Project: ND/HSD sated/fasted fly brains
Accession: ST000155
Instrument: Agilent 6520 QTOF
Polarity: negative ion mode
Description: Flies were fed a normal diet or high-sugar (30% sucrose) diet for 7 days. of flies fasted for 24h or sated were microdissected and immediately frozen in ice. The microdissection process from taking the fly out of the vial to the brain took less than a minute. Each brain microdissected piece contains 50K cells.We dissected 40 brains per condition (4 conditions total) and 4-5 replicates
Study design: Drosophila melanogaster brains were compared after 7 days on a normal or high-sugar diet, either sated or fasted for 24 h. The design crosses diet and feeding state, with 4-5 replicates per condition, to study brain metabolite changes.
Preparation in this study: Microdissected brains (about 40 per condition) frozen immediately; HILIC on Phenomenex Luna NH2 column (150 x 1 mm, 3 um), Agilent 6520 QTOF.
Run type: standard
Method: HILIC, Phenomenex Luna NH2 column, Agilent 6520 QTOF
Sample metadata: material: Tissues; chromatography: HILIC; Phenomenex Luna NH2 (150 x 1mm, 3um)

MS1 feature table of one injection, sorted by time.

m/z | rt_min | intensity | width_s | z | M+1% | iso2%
371.872 | 17.61 | 6.6e2 | 13 | - | - | -
235.923 | 17.61 | 6.3e2 | 12 | - | - | -
274.879 | 17.62 | 1.4e3 | 8 | - | - | -
312.902 | 17.62 | 1.0e3 | 26 | - | - | -
956.973 | 17.64 | 1.1e3 | 54 | - | - | -
283.265 | 17.64 | 7.2e2 | 43 | - | - | -
121.029 | 17.66 | 7.3e2 | 7 | - | - | -
138.939 | 17.67 | 1.1e3 | 14 | - | - | -
194.938 | 17.67 | 1.0e3 | 21 | - | - | -
255.234 | 17.69 | 1.1e3 | 12 | - | - | -
274.883 | 17.71 | 1.5e3 | 12 | - | - | -
268.903 | 17.71 | 8.6e2 | 18 | - | - | -
473.845 | 17.71 | 6.1e2 | 31 | - | - | -
444.865 | 17.72 | 6.8e2 | 36 | - | - | -
294.893 | 17.77 | 1.0e3 | 9 | - | - | -
365.888 | 17.77 | 9.6e2 | 48 | - | - | -
691.975 | 17.77 | 8.6e2 | 15 | - | - | -
194.940 | 17.81 | 9.6e2 | 8 | - | - | -
473.842 | 17.82 | 9.7e2 | 11 | - | - | -
255.231 | 17.82 | 9.7e2 | 9 | - | - | -
662.097 | 17.84 | 6.4e2 | 33 | - | - | -
165.020 | 17.87 | 6.5e2 | 16 | - | - | -
270.891 | 17.89 | 7.2e2 | 6 | - | - | -
259.922 | 17.89 | 7.1e2 | 26 | - | - | -
579.810 | 17.91 | 6.1e2 | 24 | - | - | -
138.942 | 17.92 | 7.1e2 | 9 | - | - | -
473.848 | 17.96 | 9.0e2 | 13 | - | - | -
176.045 | 17.99 | 6.9e2 | 31 | - | - | -
152.931 | 17.99 | 6.8e2 | 74 | - | - | -
518.850 | 18.01 | 9.2e2 | 36 | - | - | -
372.866 | 18.01 | 8.4e2 | 15 | - | - | -
120.038 | 18.01 | 6.1e2 | 10 | - | - | -
337.899 | 18.02 | 1.5e3 | 72 | - | - | -
289.909 | 18.02 | 1.1e3 | 55 | - | - | -
290.909 | 18.02 | 8.3e2 | 39 | - | - | -
209.935 | 18.02 | 7.1e2 | 50 | - | - | -
371.870 | 18.02 | 6.2e2 | 5 | - | - | -
312.903 | 18.04 | 1.5e3 | 23 | - | - | -
116.961 | 18.04 | 1.1e3 | 9 | - | - | -
260.915 | 18.04 | 6.1e2 | 15 | - | - | -
